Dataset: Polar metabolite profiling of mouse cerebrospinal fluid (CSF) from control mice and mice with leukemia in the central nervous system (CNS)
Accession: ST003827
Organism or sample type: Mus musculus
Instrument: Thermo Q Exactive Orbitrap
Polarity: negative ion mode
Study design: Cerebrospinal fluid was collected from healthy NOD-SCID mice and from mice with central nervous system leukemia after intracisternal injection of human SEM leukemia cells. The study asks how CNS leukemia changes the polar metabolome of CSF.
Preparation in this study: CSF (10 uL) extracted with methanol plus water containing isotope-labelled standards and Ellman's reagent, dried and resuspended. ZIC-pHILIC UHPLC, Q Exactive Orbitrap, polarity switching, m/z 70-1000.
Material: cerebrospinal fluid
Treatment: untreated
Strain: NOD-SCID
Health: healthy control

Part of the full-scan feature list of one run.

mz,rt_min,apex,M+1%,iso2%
105.015,10.74,2.0e6,-,-
198.986,10.74,1.4e6,-,-
137.036,10.74,6.8e5,-,-
280.978,10.74,4.4e5,-,-
396.972,10.76,3.3e6,13,-
363.026,10.76,2.1e6,-,-
365.017,10.76,1.4e6,-,-
363.021,10.76,1.3e6,-,-
86.025,10.76,1.3e6,-,-
376.998,10.76,9.7e5,-,-
246.030,10.76,8.8e5,-,-
255.015,10.76,7.3e5,-,-
474.949,10.76,6.9e5,-,-
131.016,10.76,6.6e5,-,-
241.035,10.76,5.8e5,-,-
304.992,10.76,5.5e5,-,-
350.073,10.76,5.5e5,-,-
144.997,10.76,4.8e5,-,-
556.974,10.76,4.7e5,-,-
362.029,10.76,4.4e5,-,-
322.031,10.76,4.4e5,-,-
178.008,10.79,3.4e6,-,-
107.024,10.79,3.4e6,-,-
187.025,10.79,1.7e6,-,-
366.010,10.79,1.1e6,-,-
169.014,10.79,5.3e5,-,-
131.035,10.79,4.4e5,-,-
437.038,10.81,5.2e5,-,-
105.023,10.82,2.7e6,-,-
407.084,10.82,2.4e6,20,-
350.026,10.82,1.7e6,22,-
290.020,10.82,1.3e6,-,-
104.990,10.82,1.1e6,-,-
476.939,10.82,9.3e5,-,-
179.008,10.82,9.1e5,-,-
199.991,10.82,9.0e5,-,-
320.031,10.82,8.8e5,-,-
274.981,10.82,8.7e5,-,-
153.019,10.82,7.6e5,-,-
194.947,10.82,7.0e5,-,-
130.051,10.82,6.9e5,-,-
264.073,10.82,6.0e5,-,-
292.068,10.82,5.6e5,-,-
200.986,10.82,5.1e5,-,-
364.031,10.82,4.9e5,-,-
327.036,10.82,4.7e5,-,-
115.040,10.82,4.6e5,-,-
145.062,10.82,4.5e5,-,-
247.027,10.84,2.9e6,9,-
333.060,10.84,7.6e5,-,-
291.017,10.84,4.9e6,10,-
219.032,10.84,3.4e6,-,-
348.026,10.84,2.9e6,-,-
105.015,10.84,2.7e6,-,-
318.015,10.84,2.0e6,-,-
134.018,10.84,2.0e6,-,-
78.959,10.84,1.3e6,-,-
215.033,10.84,1.0e6,-,-
218.035,10.84,1.0e6,-,-
231.015,10.84,6.9e5,-,-
378.962,10.84,6.4e5,-,-
90.752,10.84,5.9e5,-,-
345.058,10.84,5.7e5,-,-
347.007,10.84,4.9e5,-,-
365.054,10.84,4.8e5,-,-
455.050,10.84,4.8e5,-,-
335.063,10.84,4.5e5,-,-
158.046,10.84,4.3e5,-,-
237.025,10.86,2.8e6,-,-
414.053,10.86,1.4e6,-,-
482.060,10.86,4.5e5,-,-
236.041,10.87,4.8e6,-,-
453.033,10.87,1.7e6,-,-
334.019,10.87,7.0e5,-,-
408.060,10.87,6.2e5,13,-
421.043,10.89,2.6e6,-,-
378.049,10.89,7.9e5,-,-
161.046,10.90,2.1e6,-,-
391.032,10.90,9.8e5,-,-
522.976,10.90,7.9e5,-,-
319.031,10.90,6.6e5,-,-
139.051,10.90,6.3e5,-,-
454.066,10.90,5.9e5,-,-
219.051,10.90,5.8e5,-,-
243.015,10.90,5.7e5,-,-
237.045,10.90,4.6e5,-,-
460.900,10.90,4.5e5,-,-
233.030,10.92,7.8e5,-,-
134.046,10.92,3.6e6,-,-
452.050,10.92,3.3e6,-,-
392.028,10.92,3.1e6,-,-
321.047,10.92,2.3e6,-,-
206.031,10.92,2.2e6,-,-
180.060,10.92,1.9e6,-,-
393.068,10.92,1.7e6,-,-
451.053,10.92,1.1e6,-,-
507.044,10.92,8.2e5,-,-
162.041,10.92,7.6e5,-,-
197.996,10.92,6.7e5,-,-
183.030,10.92,6.1e5,-,-
